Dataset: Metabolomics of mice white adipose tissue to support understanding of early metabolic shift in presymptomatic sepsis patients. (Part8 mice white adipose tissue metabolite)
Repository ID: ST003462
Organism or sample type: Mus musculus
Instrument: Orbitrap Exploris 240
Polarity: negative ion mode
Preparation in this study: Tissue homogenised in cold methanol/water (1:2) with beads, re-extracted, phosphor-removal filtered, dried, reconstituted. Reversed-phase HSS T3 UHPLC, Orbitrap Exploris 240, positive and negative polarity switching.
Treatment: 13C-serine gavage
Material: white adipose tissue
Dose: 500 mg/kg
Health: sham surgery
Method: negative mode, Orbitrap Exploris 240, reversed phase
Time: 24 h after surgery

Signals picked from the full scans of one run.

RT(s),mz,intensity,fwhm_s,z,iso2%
319,192.993,6.3e4,30,-,-
319,188.933,4.7e4,49,-,-
319,486.268,4.0e4,3,-,-
320,427.990,1.5e5,3,-,-
320,407.933,1.2e5,2,-,-
320,417.962,1.0e5,2,-,-
320,315.065,6.7e4,3,-,-
321,834.983,2.4e5,3,2,-
321,382.993,1.5e5,3,-,-
321,188.941,1.4e5,5,-,-
321,506.915,1.2e5,4,-,-
321,473.005,7.8e4,3,-,-
321,346.162,6.6e4,3,-,-
321,372.964,6.4e4,3,-,-
321,482.918,5.6e4,3,-,-
321,351.055,5.5e4,3,-,-
321,151.027,5.4e4,3,-,-
321,491.948,4.8e4,3,-,-
321,412.064,2.7e5,3,-,-
321,309.109,2.4e5,3,-,-
321,131.035,1.8e5,3,-,-
321,290.118,1.6e5,3,-,-
321,511.989,1.5e5,3,-,-
321,460.046,1.5e5,3,-,-
321,134.048,1.4e5,3,-,-
321,504.919,1.3e5,3,-,-
321,528.953,1.3e5,3,-,-
321,496.968,1.3e5,3,-,-
321,388.084,1.1e5,3,-,-
321,538.982,1.0e5,3,-,-
321,295.094,1.0e5,3,-,-
321,564.930,8.9e4,3,-,-
321,556.986,6.6e4,3,-,-
321,634.930,5.6e4,3,-,-
321,587.937,5.3e4,3,-,-
321,530.950,4.4e4,3,-,-
322,470.937,3.0e5,4,-,-
322,292.130,2.6e5,3,-,-
322,579.903,1.6e5,3,-,-
322,492.956,8.5e4,3,-,-
322,473.944,7.6e4,3,-,-
322,566.926,6.2e4,3,-,-
322,316.152,6.0e4,3,-,-
322,442.006,5.8e4,3,-,-
322,581.901,5.6e4,3,-,-
322,460.992,5.6e4,4,-,-
322,432.051,5.5e4,3,-,-
322,657.920,4.8e4,3,-,-
322,510.028,4.1e4,3,-,-
322,588.936,3.9e4,3,-,-
323,337.861,4.1e4,14,-,-
323,380.082,2.8e5,3,1,-
323,400.983,1.7e5,3,-,-
323,390.954,1.4e5,3,-,-
323,411.012,1.4e5,3,-,-
323,302.066,1.3e5,3,-,-
323,138.907,1.1e5,9,-,-
324,308.864,6.6e4,9,-,-
324,373.221,5.9e4,3,-,-
324,265.851,4.9e4,7,-,-
325,197.890,9.9e4,8,-,-
325,395.157,9.8e4,3,-,-
325,167.928,8.7e4,8,-,-
325,258.916,7.5e4,9,-,-
325,257.819,6.1e4,7,-,-
325,201.889,5.8e4,7,-,-
325,223.902,5.8e4,7,-,-
325,129.867,5.2e4,7,-,-
325,213.915,4.4e4,7,-,-
325,267.848,3.9e4,4,-,-
325,148.879,3.9e4,5,-,-
325,170.833,1.2e5,8,-,-
325,172.830,7.3e4,9,-,-
326,400.013,4.4e4,3,-,-
326,410.042,4.3e4,3,-,-
327,495.907,2.6e5,3,-,-
327,424.961,2.6e5,3,-,-
327,580.921,2.2e5,3,-,-
327,497.904,2.1e5,3,-,-
327,451.034,1.6e5,3,-,-
327,519.941,1.4e5,3,-,-
327,403.052,1.4e5,3,-,-
327,502.978,1.2e5,3,-,-
327,570.892,1.1e5,3,-,-
327,233.097,1.1e5,3,-,-
327,463.922,9.4e4,3,-,-
327,475.994,8.2e4,3,-,-
327,555.918,8.0e4,3,-,-
327,426.958,7.6e4,3,-,-
327,482.937,7.6e4,3,-,-
327,537.947,6.1e4,3,-,-
327,457.935,5.7e4,3,-,-
327,529.970,5.5e4,3,-,-
327,582.921,4.9e4,3,-,-
327,547.976,4.6e4,3,-,-
327,572.889,4.4e4,3,-,-
327,425.034,4.3e4,3,-,-
327,423.039,4.2e4,3,-,-
327,521.938,4.0e4,3,-,-
327,391.982,3.9e4,3,-,-
